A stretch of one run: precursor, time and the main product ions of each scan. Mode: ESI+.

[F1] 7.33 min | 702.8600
90.9767(50)
158.9642(54)
226.9519(100)
362.9266(13)

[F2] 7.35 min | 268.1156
73.0288(4)
87.0442(61)
90.9768(77)
98.9845(6)
101.0598(67)
132.9872(5)
158.9643(19)
172.0971(74)
173.1008(6)
186.1127(100)
187.1164(13)
194.0781(5)
208.0945(6)
268.1157(23)

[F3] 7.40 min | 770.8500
90.9768(44)
158.9643(56)
226.9518(100)
362.9259(17)

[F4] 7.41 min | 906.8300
90.9768(27)
158.9643(43)
226.9309(6)
226.9518(100)
362.9268(19)

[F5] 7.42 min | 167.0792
84.0445(4)
87.0442(74)
88.0477(4)
124.0871(100)
125.0713(10)
125.0823(21)
125.0907(8)
167.0796(39)

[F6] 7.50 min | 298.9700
90.9768(24)
135.0029(14)
162.9980(100)
184.8890(18)
230.9853(7)

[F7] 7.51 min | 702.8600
90.9768(56)
158.9644(68)
226.9518(100)
294.9380(6)
362.9265(16)

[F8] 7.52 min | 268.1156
87.0442(52)
90.9768(66)
98.9843(6)
101.0599(62)
132.9876(5)
158.9644(18)
172.0971(69)
173.1005(7)
186.1127(100)
187.1161(13)
194.0793(5)
208.0941(5)
268.1162(22)

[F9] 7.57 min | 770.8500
90.9767(35)
158.9644(41)
226.9519(100)
362.9279(14)
430.9139(7)

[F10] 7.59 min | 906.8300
90.9767(35)
158.9642(40)
206.7944(4)
226.9518(100)
280.9091(4)
362.9264(16)
430.9152(8)

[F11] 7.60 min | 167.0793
87.0442(66)
124.0871(100)
125.0712(10)
125.0823(17)
125.0908(8)
167.0796(44)

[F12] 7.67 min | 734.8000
90.9768(60)
158.9644(64)
226.9519(100)
362.9262(8)

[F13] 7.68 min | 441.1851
87.0443(92)
90.9768(100)
101.0598(5)
158.9643(39)
202.1077(61)
226.9527(7)
359.1818(29)
360.1852(4)
372.1673(4)
441.1785(44)

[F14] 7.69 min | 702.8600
90.9767(55)
158.9643(61)
226.9519(100)
294.9386(5)
362.9269(14)

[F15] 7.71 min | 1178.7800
90.9768(30)
158.9643(39)
226.9519(100)
362.9270(12)
430.9144(8)

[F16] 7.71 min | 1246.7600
90.9768(34)
158.9643(38)
226.9519(100)
362.9275(13)
430.9140(11)

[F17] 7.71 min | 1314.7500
64.0660(4)
77.0462(5)
90.9766(30)
158.9648(37)
226.9518(100)
362.9294(7)
472.0849(6)
526.0574(7)
803.0656(7)
806.6378(7)

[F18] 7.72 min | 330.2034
83.0606(10)
124.0872(74)
125.0712(5)
125.0909(4)
148.0872(13)
165.1138(67)
166.0978(21)
166.1168(5)
207.1244(100)
208.1276(11)
230.1410(4)

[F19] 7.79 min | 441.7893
84.9599(5)
90.9769(7)
102.0914(13)
186.9222(5)
204.9339(12)
214.9176(17)
216.1239(4)
232.9285(100)
250.9390(56)
334.7291(4)
378.8593(6)
441.7874(4)

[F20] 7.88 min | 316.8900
84.9598(11)
105.0336(27)
106.0370(20)
149.0599(90)
150.0633(100)
178.8942(5)
196.9048(21)
214.9166(6)
220.9073(8)
232.9285(12)
248.8790(7)
248.9008(21)
250.9391(8)
252.8950(35)
266.9106(5)
269.9088(6)
270.9053(31)
276.8725(9)
284.1559(6)
287.8843(6)

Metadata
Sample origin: Homo sapiens
Acquired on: Q Exactive
This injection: run type: standard; method: C18 reverse phase, positive ESI, Q Exactive; extract: ethanol-water (9:1)
